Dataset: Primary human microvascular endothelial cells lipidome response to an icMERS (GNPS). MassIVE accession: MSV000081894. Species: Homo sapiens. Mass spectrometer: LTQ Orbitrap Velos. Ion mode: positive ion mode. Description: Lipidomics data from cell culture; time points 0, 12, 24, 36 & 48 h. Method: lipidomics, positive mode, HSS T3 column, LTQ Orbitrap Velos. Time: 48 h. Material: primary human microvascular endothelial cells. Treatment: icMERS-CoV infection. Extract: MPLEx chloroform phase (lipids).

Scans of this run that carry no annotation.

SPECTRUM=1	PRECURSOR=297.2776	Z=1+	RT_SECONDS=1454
peak_mz, norm. int.
95.1133, 4
109.1231, 4
111.0582, 5
123.1028, 3
151.1525, 5
157.1080, 4
165.1942, 5
171.1657, 6
185.1046, 11
199.1154, 8
213.2343, 9
227.2328, 11
247.2516, 7
251.2890, 4
255.2461, 4
261.2702, 22
265.2375, 28
279.2643, 100

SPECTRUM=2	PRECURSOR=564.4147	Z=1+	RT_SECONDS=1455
peak_mz, norm. int.
282.3177, 2
309.3393, 5
424.3456, 2
462.3658, 2
480.4128, 100
481.3799, 4
508.3694, 44
509.3380, 2
545.7812, 1
546.5140, 6
547.4296, 21

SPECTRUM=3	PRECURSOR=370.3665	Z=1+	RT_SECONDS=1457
peak_mz, norm. int.
106.0769, 2
217.1664, 1
267.3183, 1
269.2929, 2
270.3177, 2
307.2761, 1
309.3344, 6
310.3701, 5
314.2787, 3
315.1902, 2
325.3990, 2
335.3300, 3
336.3719, 1
338.3176, 1
342.4155, 6
352.4135, 100
353.3366, 45
354.2063, 1

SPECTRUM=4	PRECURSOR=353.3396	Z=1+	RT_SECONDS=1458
peak_mz, norm. int.
95.0850, 38
97.1007, 49
109.1008, 100
111.1164, 53
121.1008, 10
123.1165, 79
125.1321, 16
127.1114, 22
135.1166, 13
137.1322, 49
149.1320, 27
151.1477, 66
163.1476, 8
165.1634, 19
177.1635, 13
179.1790, 10
191.1790, 40
193.1946, 16

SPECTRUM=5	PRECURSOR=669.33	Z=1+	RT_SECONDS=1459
peak_mz, norm. int.
181.0258, 13
189.0309, 1
227.0465, 2
231.0782, 1
245.0934, 5
283.1086, 6
297.1245, 1
301.1556, 4
313.1193, 20
327.1353, 1
339.1714, 2
353.1866, 2
369.1817, 85
383.1974, 2
501.1431, 4
557.2053, 47
613.2673, 100
669.3297, 44

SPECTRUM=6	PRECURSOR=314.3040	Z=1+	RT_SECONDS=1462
peak_mz, norm. int.
95.0850, 65
96.0884, 12
97.1006, 26
103.0747, 6
109.1008, 39
114.0909, 7
123.1164, 17
254.2836, 13
257.2477, 16
258.2504, 9
268.2629, 7
268.2983, 8
272.2939, 11
284.2951, 12
286.3098, 31
296.2939, 100
296.3300, 23
297.2781, 89

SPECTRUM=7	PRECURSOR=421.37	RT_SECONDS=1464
peak_mz, norm. int.
109.0777, 4
123.1233, 4
151.1332, 6
195.0729, 4
209.1337, 4
223.1397, 4
235.1606, 4
237.1573, 4
251.1481, 6
265.1820, 5
277.2229, 6
279.1957, 5
293.2117, 6
363.3206, 4
375.3820, 5
376.2742, 18
385.3461, 15
403.3461, 100

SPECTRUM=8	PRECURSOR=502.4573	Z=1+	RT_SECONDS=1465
peak_mz, norm. int.
140.0995, 8
251.2098, 4
277.2446, 1
363.3393, 48
389.4110, 10
390.3333, 100
391.0237, 4
484.4561, 2
485.3864, 2

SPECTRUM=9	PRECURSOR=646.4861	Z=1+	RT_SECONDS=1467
peak_mz, norm. int.
363.2068, 1
422.3904, 1
429.3534, 2
475.4263, 12
487.5136, 2
492.3605, 8
517.3885, 2
518.4984, 5
534.3970, 100
535.3105, 2
541.4542, 10
560.5079, 2
574.4628, 4
585.6207, 2
599.5142, 23
600.5628, 2
628.5430, 2
631.5283, 25

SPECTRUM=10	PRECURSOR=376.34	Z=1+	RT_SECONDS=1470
peak_mz, norm. int.
83.0640, 13
85.1016, 9
95.1040, 7
109.0499, 6
111.1182, 7
113.0445, 36
123.1231, 5
125.1585, 4
131.0110, 100
236.1434, 5
250.2383, 6
293.2016, 17
302.1800, 11
303.2295, 4
320.3104, 4
341.1879, 3
358.3422, 55
359.3026, 20

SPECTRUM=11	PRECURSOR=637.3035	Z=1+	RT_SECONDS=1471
peak_mz, norm. int.
147.1167, 2
165.0310, 1
239.0462, 2
295.1088, 1
297.1248, 1
309.2780, 2
310.2817, 1
337.0231, 8
353.1871, 9
393.0856, 25
449.1478, 2
469.1171, 5
525.1783, 39
581.2397, 100
637.3022, 78

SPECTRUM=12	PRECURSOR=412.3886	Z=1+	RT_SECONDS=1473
peak_mz, norm. int.
99.1174, 7
149.0617, 6
269.2392, 7
289.2556, 9
290.3077, 13
324.3656, 5
338.4047, 6
349.3355, 5
352.4253, 7
354.3158, 9
355.2147, 7
356.2681, 43
366.4445, 7
367.3140, 10
377.3890, 16
393.4678, 12
394.4060, 100
395.3194, 82

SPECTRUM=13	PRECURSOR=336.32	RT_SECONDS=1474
peak_mz, norm. int.
142.0902, 2
149.1518, 2
156.1548, 2
170.1439, 3
184.1907, 2
198.2131, 3
210.1893, 3
221.2805, 3
224.2391, 5
226.2262, 4
238.2513, 3
240.2657, 5
252.2797, 4
266.2732, 3
280.2872, 3
301.3234, 36
318.3427, 10
319.3234, 100

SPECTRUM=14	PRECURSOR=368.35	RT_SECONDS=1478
peak_mz, norm. int.
123.1513, 2
137.0658, 1
228.1825, 5
256.1990, 1
280.3504, 1
284.2187, 1
308.3432, 1
309.3197, 2
312.3789, 5
322.3335, 1
323.3741, 1
332.3239, 2
336.3916, 2
337.3884, 2
340.4170, 100
350.3515, 35
351.2979, 4

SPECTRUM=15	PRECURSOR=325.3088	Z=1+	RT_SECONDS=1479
peak_mz, norm. int.
95.0850, 26
97.1007, 16
107.0851, 6
109.1008, 31
111.1164, 16
121.1009, 12
123.1165, 30
125.1321, 6
135.1165, 10
137.1323, 18
149.1321, 11
151.1477, 11
163.1478, 10
165.1633, 10
179.1791, 6
289.2877, 7
307.2981, 16
325.3081, 100

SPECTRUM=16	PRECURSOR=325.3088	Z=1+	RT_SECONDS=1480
peak_mz, norm. int.
95.1225, 4
109.1089, 4
111.1282, 4
123.1134, 11
137.1134, 10
163.1777, 4
177.1910, 4
179.1971, 3
181.2299, 5
193.2467, 4
205.2232, 4
249.2833, 3
267.2437, 6
269.2231, 4
289.3073, 20
298.3311, 6
307.3130, 100
308.3266, 7

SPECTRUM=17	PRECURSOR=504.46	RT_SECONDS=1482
peak_mz, norm. int.
140.1592, 8
141.1323, 4
251.1373, 2
252.1749, 3
278.2578, 1
363.4193, 15
364.3546, 40
365.3398, 16
390.3833, 35
391.3526, 100
392.3465, 38
443.2803, 8
459.2388, 2
461.2855, 8
486.4042, 4

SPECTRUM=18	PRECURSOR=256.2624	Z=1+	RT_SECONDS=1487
peak_mz, norm. int.
85.0122, 5
123.1257, 8
139.1803, 7
155.1890, 3
157.1603, 4
169.1786, 3
170.1917, 4
186.1548, 5
193.2235, 5
200.9156, 10
203.2375, 40
210.0500, 5
220.1981, 17
221.1354, 64
227.1783, 3
228.2748, 8
238.2238, 100
239.2114, 100

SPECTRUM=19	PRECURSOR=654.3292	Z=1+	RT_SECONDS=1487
peak_mz, norm. int.
140.1431, 60
283.2624, 40
295.1926, 11
309.2779, 21
310.2812, 20
311.2840, 12
367.2015, 9
460.4118, 17
486.4267, 100
500.4438, 8
515.4289, 29
541.4439, 8
542.4403, 58
582.5193, 67
597.2737, 18
598.2773, 27
621.5312, 8
639.5411, 24

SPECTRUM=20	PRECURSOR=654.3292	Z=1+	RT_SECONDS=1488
peak_mz, norm. int.
283.3453, 2
309.2968, 2
311.2765, 1
486.4609, 9
500.5063, 2
515.5097, 6
541.5268, 1
542.5108, 23
581.5086, 1
582.6106, 6
596.5711, 2
597.4194, 2
598.3776, 6
609.5630, 1
621.6927, 2
637.3855, 100
638.1461, 2
639.6430, 3

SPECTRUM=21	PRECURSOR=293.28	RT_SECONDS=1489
peak_mz, norm. int.
71.0885, 6
111.1151, 7
123.1211, 13
125.1681, 8
135.1197, 5
137.1399, 9
149.0976, 8
151.1887, 10
163.1787, 7
167.1657, 21
177.1833, 9
179.1723, 7
191.1676, 28
195.1645, 6
223.2536, 6
235.2459, 11
237.2172, 4
275.2516, 100

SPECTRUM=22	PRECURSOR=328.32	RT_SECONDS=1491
peak_mz, norm. int.
95.0851, 2
97.1006, 2
109.1006, 1
111.1165, 1
123.1166, 1
216.1468, 1
226.2170, 1
267.2676, 19
268.2995, 9
282.3149, 12
286.2170, 1
286.3097, 4
298.3094, 2
300.3289, 1
310.3098, 27
310.3434, 3
311.2943, 2
328.3204, 100

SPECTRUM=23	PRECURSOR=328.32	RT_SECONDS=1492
peak_mz, norm. int.
251.0785, 1
253.0727, 2
267.2765, 15
272.2351, 1
281.3335, 1
282.2624, 7
283.2475, 1
286.3275, 3
292.3275, 1
293.2567, 7
298.2265, 1
300.2957, 2
310.3128, 100
311.3335, 10
320.3759, 3
328.3174, 12

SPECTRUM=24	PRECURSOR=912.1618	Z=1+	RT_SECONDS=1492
peak_mz, norm. int.
93.0692, 2
97.0644, 2
107.0851, 2
135.1165, 21
145.1010, 2
153.1270, 13
163.1114, 3
171.1376, 7
181.1219, 3
199.1322, 2
199.1684, 2
227.2000, 7
283.0182, 3
283.2637, 1
340.0040, 100
538.1290, 3
556.1389, 4

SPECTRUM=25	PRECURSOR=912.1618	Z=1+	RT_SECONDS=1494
peak_mz, norm. int.
227.1783, 2
339.9742, 13
510.1366, 2
520.0898, 1
537.0789, 2
538.1104, 100
556.0861, 28
651.5803, 1
894.9846, 8

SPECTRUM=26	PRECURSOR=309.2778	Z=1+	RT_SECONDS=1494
peak_mz, norm. int.
95.0849, 17
97.1006, 14
109.1008, 21
111.1164, 10
113.0593, 10
123.1165, 19
137.0959, 6
137.1322, 20
141.0908, 5
151.1478, 8
165.1268, 5
165.1633, 9
179.1427, 5
179.1790, 6
183.1374, 12
207.1740, 5
291.2673, 9
309.2772, 100

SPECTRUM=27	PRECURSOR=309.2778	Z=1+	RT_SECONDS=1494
peak_mz, norm. int.
97.0985, 5
109.1322, 6
123.1340, 9
137.1418, 9
165.1690, 20
179.1901, 10
183.1772, 11
189.1976, 3
193.1636, 7
197.2127, 5
207.2441, 10
211.2143, 6
225.2026, 13
239.2392, 6
253.2191, 7
263.3169, 13
273.3164, 15
291.3128, 100

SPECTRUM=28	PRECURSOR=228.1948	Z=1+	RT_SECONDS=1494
peak_mz, norm. int.
95.0850, 52
97.0643, 6
97.1007, 20
109.1008, 51
111.0801, 7
119.0852, 12
123.1167, 6
133.1009, 17
135.1166, 7
137.0958, 9
147.1165, 11
149.1320, 7
151.1478, 15
175.1477, 100
193.1583, 61
210.1848, 57
211.1690, 23
228.1948, 50

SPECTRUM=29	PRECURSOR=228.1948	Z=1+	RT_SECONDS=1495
peak_mz, norm. int.
95.0720, 2
97.1239, 4
115.0921, 1
127.1255, 1
129.1614, 2
133.1420, 1
147.1957, 2
151.1219, 3
175.1625, 38
193.1506, 89
210.2468, 15
211.1625, 100

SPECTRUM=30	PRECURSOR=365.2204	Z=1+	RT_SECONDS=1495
peak_mz, norm. int.
109.1409, 9
123.0846, 18
151.0838, 9
165.1629, 10
191.1961, 6
205.2574, 8
252.0699, 11
253.0874, 68
265.0990, 15
266.1216, 9
305.3549, 6
307.3458, 16
309.2863, 15
323.2640, 6
329.2649, 14
346.6710, 7
347.3116, 100
348.1794, 6

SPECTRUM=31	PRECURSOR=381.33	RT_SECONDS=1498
peak_mz, norm. int.
109.0771, 2
137.1135, 2
151.1515, 2
195.2365, 3
237.1895, 3
259.2137, 2
269.1845, 5
279.1803, 2
305.3414, 2
307.3495, 2
321.3118, 4
323.3585, 3
325.2546, 13
335.3662, 38
345.3827, 6
353.4238, 2
363.3480, 100
364.3034, 5

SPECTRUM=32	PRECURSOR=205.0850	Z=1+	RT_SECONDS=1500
peak_mz, norm. int.
105.1075, 1
107.1425, 5
109.1351, 7
121.1477, 6
123.0947, 2
147.1268, 3
149.0288, 100
161.1653, 2
164.0570, 1

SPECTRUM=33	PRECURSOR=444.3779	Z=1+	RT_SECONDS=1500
peak_mz, norm. int.
188.1192, 13
223.1393, 8
224.2073, 9
317.1741, 8
318.2063, 12
360.2192, 10
381.3991, 11
384.4387, 8
386.4446, 8
388.3337, 38
389.1654, 26
393.4463, 8
408.2090, 8
409.3319, 20
416.3210, 8
426.2758, 100
427.2904, 81
429.3004, 7

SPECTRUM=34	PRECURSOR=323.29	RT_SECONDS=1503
peak_mz, norm. int.
123.0993, 11
137.1303, 11
151.1020, 10
165.1512, 10
169.1462, 8
183.1218, 11
193.1781, 8
197.1302, 12
207.1388, 8
211.1698, 11
225.1645, 12
239.1730, 17
249.1990, 12
253.2090, 9
267.1815, 13
277.2738, 26
287.2578, 21
305.2772, 100

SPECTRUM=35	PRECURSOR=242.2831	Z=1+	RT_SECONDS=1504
peak_mz, norm. int.
56.9194, 99
71.0448, 90
85.0586, 90
99.1313, 19
109.1437, 6
113.1532, 7
141.1160, 6
156.1965, 11
169.1105, 14
184.1953, 58
187.1899, 12
200.2134, 14
206.2055, 13
207.2172, 37
210.2383, 9
215.1244, 7
224.1943, 100
225.1487, 98

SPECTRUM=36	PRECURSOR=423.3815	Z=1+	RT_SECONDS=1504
peak_mz, norm. int.
95.0850, 21
97.1006, 17
109.1008, 50
111.0801, 12
111.1164, 17
121.1007, 12
123.1165, 37
137.0957, 8
137.1322, 22
139.1114, 9
149.1321, 13
151.1477, 39
163.1478, 16
165.1636, 10
177.1635, 10
191.1790, 14
387.3612, 20
405.3714, 100

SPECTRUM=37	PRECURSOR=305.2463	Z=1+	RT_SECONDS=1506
peak_mz, norm. int.
95.0850, 3
109.1009, 6
123.1166, 3
135.0803, 28
147.0803, 4
149.0960, 10
151.0751, 30
161.0959, 5
165.0908, 26
165.1637, 3
175.1115, 42
177.1275, 4
179.1065, 5
189.1272, 4
203.1429, 9
217.1587, 4
287.2367, 4
305.2466, 100

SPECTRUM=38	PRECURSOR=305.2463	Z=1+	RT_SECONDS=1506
peak_mz, norm. int.
83.1139, 14
109.1179, 6
135.0712, 32
139.1095, 6
149.1048, 20
151.0795, 23
163.0991, 8
165.1311, 27
175.1284, 100
177.1645, 18
179.1035, 5
189.1640, 4
203.1756, 14
217.1982, 7
221.1769, 4
231.2205, 12
249.2097, 5
287.2531, 68

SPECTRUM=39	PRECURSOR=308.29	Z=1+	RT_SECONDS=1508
peak_mz, norm. int.
83.1134, 12
125.1630, 9
152.1730, 9
161.1965, 5
166.1638, 13
178.1675, 15
180.2107, 11
182.2055, 10
192.2465, 15
194.2217, 16
220.2427, 23
234.1340, 18
248.2995, 6
252.2767, 6
273.3344, 10
290.2626, 100
291.2570, 18
308.2925, 52

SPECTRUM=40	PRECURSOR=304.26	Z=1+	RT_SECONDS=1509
peak_mz, norm. int.
91.0545, 4
107.0301, 2
136.0791, 2
149.0602, 4
150.0627, 4
172.0391, 2
195.0779, 2
202.1304, 6
210.1063, 2
212.2362, 3
220.1410, 4
286.2523, 7
301.6768, 2
304.2598, 100

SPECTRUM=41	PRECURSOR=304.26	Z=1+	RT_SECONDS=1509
peak_mz, norm. int.
85.0975, 11
107.1334, 7
109.1241, 14
121.0910, 10
135.1439, 32
136.1782, 15
149.1529, 30
162.2106, 8
164.2035, 8
191.2321, 34
192.1801, 17
227.2888, 7
231.2045, 12
234.2890, 10
246.0988, 10
248.1840, 24
286.2213, 100
287.2380, 93

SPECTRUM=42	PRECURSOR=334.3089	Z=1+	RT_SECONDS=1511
peak_mz, norm. int.
95.0850, 15
109.1007, 15
123.1165, 11
124.1117, 7
127.1114, 17
141.1271, 18
155.1427, 10
166.1586, 31
169.1583, 10
180.1742, 39
194.1535, 11
208.1690, 14
218.1898, 7
222.1844, 7
236.2001, 8
306.3145, 10
316.2988, 18
334.3091, 100

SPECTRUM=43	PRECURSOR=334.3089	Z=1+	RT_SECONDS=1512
peak_mz, norm. int.
81.0856, 4
95.1207, 4
109.1005, 4
123.1105, 4
137.1619, 3
141.1334, 13
154.1164, 4
168.1309, 4
180.1967, 10
194.1740, 24
204.1989, 4
206.2000, 3
208.1375, 27
218.2009, 5
232.1336, 6
234.2112, 5
316.3183, 100
317.2939, 4

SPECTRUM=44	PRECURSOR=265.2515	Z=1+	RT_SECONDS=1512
peak_mz, norm. int.
95.0850, 6
97.0643, 2
97.1007, 7
109.1008, 6
111.0800, 3
111.1164, 5
121.1008, 4
123.1165, 4
125.0957, 2
135.1165, 6
137.1323, 3
139.1114, 3
149.1320, 5
151.1478, 2
163.1477, 4
177.1633, 2
247.2416, 18
265.2517, 100

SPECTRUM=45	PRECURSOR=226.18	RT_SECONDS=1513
peak_mz, norm. int.
93.0694, 3
95.0850, 8
107.0851, 8
109.1011, 2
111.0800, 2
121.1008, 3
131.0853, 3
147.1167, 2
149.1321, 5
163.1478, 14
173.1321, 30
180.1743, 11
181.1581, 5
191.1426, 10
198.1848, 5
208.1691, 22
209.1531, 21
226.1798, 100

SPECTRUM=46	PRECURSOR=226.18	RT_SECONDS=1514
peak_mz, norm. int.
147.1704, 2
149.1980, 3
168.2047, 1
173.1850, 34
184.2163, 1
190.1777, 2
191.1975, 28
198.1671, 3
208.2055, 100
209.1576, 59

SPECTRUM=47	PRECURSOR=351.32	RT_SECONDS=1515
peak_mz, norm. int.
109.1219, 17
123.0993, 13
137.1836, 8
151.1468, 13
165.1044, 8
191.2181, 9
193.2231, 7
225.1350, 4
239.2698, 11
267.2558, 4
277.2600, 4
291.3102, 5
293.2835, 83
295.1626, 8
309.3516, 11
315.3267, 17
333.3186, 100
334.3240, 7

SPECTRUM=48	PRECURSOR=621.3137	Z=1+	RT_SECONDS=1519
peak_mz, norm. int.
433.1535, 2
565.2474, 11
566.2508, 2
621.3090, 100

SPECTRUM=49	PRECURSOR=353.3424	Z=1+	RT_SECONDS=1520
peak_mz, norm. int.
95.1287, 12
109.1156, 24
111.1196, 11
123.1397, 25
125.1461, 8
137.1361, 17
149.1538, 7
151.1593, 43
165.1561, 22
179.1724, 11
191.2264, 20
193.1747, 23
207.1846, 7
233.2470, 12
275.3125, 8
293.3407, 9
309.3424, 14
335.3530, 100

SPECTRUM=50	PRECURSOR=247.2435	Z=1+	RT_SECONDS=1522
peak_mz, norm. int.
95.0804, 18
107.1384, 12
109.0789, 20
121.1125, 46
123.0917, 18
124.0769, 30
135.0737, 78
137.1389, 26
149.1512, 93
151.1265, 29
163.1150, 100
177.1737, 66
189.1486, 5
191.1726, 67
205.2593, 23
219.1854, 28
229.1172, 27
230.2400, 5

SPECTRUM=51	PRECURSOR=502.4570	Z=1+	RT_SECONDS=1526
peak_mz, norm. int.
140.1462, 7
251.1978, 3
277.2691, 1
363.3532, 45
364.0281, 2
389.4766, 10
390.4019, 100

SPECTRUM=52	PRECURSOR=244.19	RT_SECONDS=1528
peak_mz, norm. int.
93.0694, 7
95.0850, 16
97.0643, 7
97.1007, 41
99.0800, 4
107.0851, 16
109.1009, 6
111.0801, 10
111.1164, 10
114.0909, 4
121.1008, 25
123.1164, 4
125.0957, 7
135.1165, 5
163.1477, 100
181.1582, 77
198.1847, 10
227.1637, 14

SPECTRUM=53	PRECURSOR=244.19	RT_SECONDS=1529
peak_mz, norm. int.
181.1608, 11
198.2060, 11
199.2375, 1
209.1760, 2
216.2034, 8
227.1378, 100

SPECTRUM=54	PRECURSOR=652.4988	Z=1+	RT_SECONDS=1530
peak_mz, norm. int.
309.2851, 37
353.3306, 1
441.4349, 2
447.2465, 1
594.4853, 4
597.3284, 14
617.5858, 1
633.9699, 1
634.8737, 9
635.5250, 100

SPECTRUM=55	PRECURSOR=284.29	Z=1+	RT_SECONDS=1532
peak_mz, norm. int.
109.1225, 3
116.1455, 2
123.1117, 4
142.0247, 3
151.1526, 2
153.1437, 2
165.1884, 3
170.1824, 4
186.2272, 24
196.1573, 2
200.2360, 8
213.2065, 4
214.2133, 6
224.0595, 2
228.2717, 6
255.2708, 3
266.2300, 100
267.2614, 51

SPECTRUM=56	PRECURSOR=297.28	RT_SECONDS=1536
peak_mz, norm. int.
111.1337, 6
139.1745, 4
143.1175, 5
157.1360, 6
167.0378, 4
181.2325, 4
185.1100, 9
195.2031, 4
199.1645, 8
209.2467, 4
213.1723, 12
227.2017, 12
241.1591, 12
247.2242, 5
251.2016, 4
261.2578, 23
265.2573, 24
279.2376, 100

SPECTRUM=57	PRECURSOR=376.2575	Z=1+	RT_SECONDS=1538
peak_mz, norm. int.
110.1292, 5
221.2771, 5
235.1960, 5
236.2088, 37
250.2062, 68
264.2065, 5
276.9932, 5
291.3392, 9
292.3263, 6
293.1852, 25
294.2422, 5
302.2516, 7
320.3354, 8
340.3458, 6
341.2260, 8
357.3330, 25
358.2939, 100
359.1965, 21

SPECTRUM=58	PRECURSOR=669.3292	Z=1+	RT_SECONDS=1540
peak_mz, norm. int.
181.0257, 10
245.0933, 3
283.1089, 3
301.1557, 9
313.1193, 8
339.1718, 1
369.1817, 73
383.1973, 2
501.1426, 4
557.2056, 36
613.2675, 100
637.3027, 1
669.3298, 41

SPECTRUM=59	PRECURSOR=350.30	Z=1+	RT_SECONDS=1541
peak_mz, norm. int.
149.1012, 1
163.1184, 1
182.1722, 2
192.1689, 2
224.2547, 2
238.2528, 2
248.2478, 1
252.2831, 2
265.2287, 2
266.2125, 3
290.2170, 2
292.3199, 3
294.2154, 3
305.3501, 1
308.3847, 1
332.3916, 19
333.3281, 21
350.3044, 100

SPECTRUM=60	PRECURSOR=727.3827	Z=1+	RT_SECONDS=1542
peak_mz, norm. int.
102.0672, 4
123.1158, 4
133.0857, 33
134.0896, 4
177.1108, 6
309.2772, 4
310.2778, 6
369.1815, 30
514.3163, 4
557.2037, 16
589.5874, 4
605.1428, 4
613.2661, 95
656.8595, 4
658.1319, 4
664.3311, 4
669.3293, 100
682.4944, 5

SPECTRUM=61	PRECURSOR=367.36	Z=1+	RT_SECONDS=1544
peak_mz, norm. int.
109.0961, 13
111.1128, 10
123.1520, 27
151.1450, 16
165.1741, 13
179.1730, 7
191.1958, 7
193.2027, 9
205.2210, 7
233.1966, 6
293.2615, 7
307.2550, 8
309.3513, 6
311.2448, 38
323.3626, 5
331.3710, 22
349.3490, 100
350.2794, 8

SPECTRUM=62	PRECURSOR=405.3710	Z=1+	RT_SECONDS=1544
peak_mz, norm. int.
95.0849, 5
97.1006, 4
109.1007, 11
111.1164, 5
121.1008, 5
123.1164, 11
137.0956, 13
137.1321, 6
139.1113, 8
149.1320, 5
151.1112, 5
151.1476, 5
163.1475, 4
179.1424, 4
193.1582, 4
235.2048, 4
387.3607, 9
405.3703, 100

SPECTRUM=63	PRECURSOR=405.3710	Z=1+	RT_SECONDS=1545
peak_mz, norm. int.
109.0895, 7
123.1646, 8
137.0915, 7
151.1451, 8
191.1713, 5
195.1198, 5
205.1727, 5
233.2069, 6
235.2295, 7
261.2087, 5
263.2109, 7
277.1984, 7
319.3558, 5
345.3562, 6
347.3458, 8
349.2202, 10
369.3969, 5
387.3502, 100

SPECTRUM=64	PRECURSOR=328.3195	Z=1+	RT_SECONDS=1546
peak_mz, norm. int.
95.0850, 10
97.1007, 7
109.1007, 8
111.1161, 4
123.1164, 4
137.1319, 2
151.1470, 1
179.1760, 1
249.2590, 2
267.2672, 9
268.2993, 2
286.3097, 1
310.3095, 35
311.2934, 93
328.3202, 100

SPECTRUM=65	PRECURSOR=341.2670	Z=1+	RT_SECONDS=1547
peak_mz, norm. int.
117.0477, 24
201.2400, 5
209.1756, 5
215.2480, 5
219.1747, 8
229.1251, 38
257.0845, 10
267.1632, 23
270.9709, 9
281.2297, 49
283.2629, 5
285.2636, 15
287.3492, 7
295.2777, 11
296.3030, 15
299.3652, 67
323.2692, 100
324.2324, 14

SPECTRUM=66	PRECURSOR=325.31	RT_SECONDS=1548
peak_mz, norm. int.
95.0850, 52
97.1007, 36
107.0851, 15
109.1009, 64
111.0801, 13
111.1165, 26
121.1007, 24
123.1165, 51
135.0804, 12
135.1166, 20
137.1324, 26
139.1115, 11
149.1322, 23
151.1478, 19
163.1479, 16
165.1634, 13
307.2980, 14
325.3073, 100

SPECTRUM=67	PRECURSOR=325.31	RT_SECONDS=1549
peak_mz, norm. int.
95.1138, 5
109.1104, 7
111.1266, 8
123.1346, 13
137.1148, 10
149.1183, 5
151.1385, 5
163.1420, 6
165.1524, 6
177.1804, 5
191.1827, 7
205.1603, 6
249.3115, 5
269.2373, 5
279.2571, 5
283.2751, 8
289.2931, 31
307.2724, 100

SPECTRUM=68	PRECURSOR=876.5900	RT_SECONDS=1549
peak_mz, norm. int.
95.0853, 1
113.0593, 2
117.0903, 1
131.0701, 1
133.0856, 19
137.0596, 2
171.1377, 3
177.1116, 6
184.0726, 4
199.1687, 7
227.2000, 100
255.2312, 8
283.2626, 4
309.2768, 3
311.2935, 5
312.2972, 5
313.3010, 2
331.1730, 1

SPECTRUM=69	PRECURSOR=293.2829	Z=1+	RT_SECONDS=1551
peak_mz, norm. int.
95.0851, 9
97.0643, 5
97.1007, 8
107.0852, 5
109.1008, 15
111.1165, 6
121.1008, 7
123.1165, 17
125.0957, 9
135.1165, 7
137.1322, 8
139.1113, 5
149.1321, 9
151.1478, 5
167.1427, 14
191.1791, 11
275.2729, 9
293.2827, 100

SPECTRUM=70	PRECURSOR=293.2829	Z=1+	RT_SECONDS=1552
peak_mz, norm. int.
85.1171, 5
95.1064, 5
97.1140, 7
109.1010, 12
111.1189, 5
123.1363, 16
125.1279, 8
163.1801, 5
165.1482, 9
167.1412, 28
179.2025, 6
191.2009, 29
209.1691, 6
219.2343, 5
235.2420, 7
237.1761, 4
275.2770, 100
293.2818, 5

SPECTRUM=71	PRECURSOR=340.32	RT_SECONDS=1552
peak_mz, norm. int.
102.1025, 3
126.0121, 2
193.2276, 3
228.1722, 4
248.2326, 5
266.2979, 9
267.2523, 6
268.3087, 2
276.2693, 4
281.3390, 7
282.3040, 2
285.2990, 3
294.3491, 4
298.3211, 53
304.3186, 8
309.3385, 5
322.3509, 100
323.3931, 17

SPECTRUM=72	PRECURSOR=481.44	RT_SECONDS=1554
peak_mz, norm. int.
151.1932, 3
193.2168, 3
295.2112, 3
323.3330, 4
359.3884, 3
379.1034, 3
382.4058, 3
393.4127, 10
407.3173, 6
417.5028, 8
421.5004, 6
423.2780, 7
425.3047, 7
435.4359, 21
445.4793, 15
449.3585, 5
463.3887, 100
464.3701, 30

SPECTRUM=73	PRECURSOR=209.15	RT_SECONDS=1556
peak_mz, norm. int.
81.0863, 6
95.1080, 10
107.1287, 3
109.1369, 4
121.1330, 3
131.1053, 4
133.0813, 3
139.1473, 4
147.1913, 4
149.0457, 33
151.0802, 3
163.1817, 11
166.1142, 3
167.0803, 16
173.1348, 50
182.2034, 4
191.1237, 100
192.1698, 5

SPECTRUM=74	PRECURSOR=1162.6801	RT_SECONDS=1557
peak_mz, norm. int.
256.2167, 10
309.2936, 11
503.3693, 5
519.4834, 5
655.7144, 5
723.6213, 5
836.5323, 5
865.6109, 6
877.6378, 15
906.5891, 8
964.4133, 5
1022.7596, 6
1100.8402, 6
1102.5884, 5
1117.0852, 11
1144.6241, 13
1145.6605, 100
1162.6672, 71
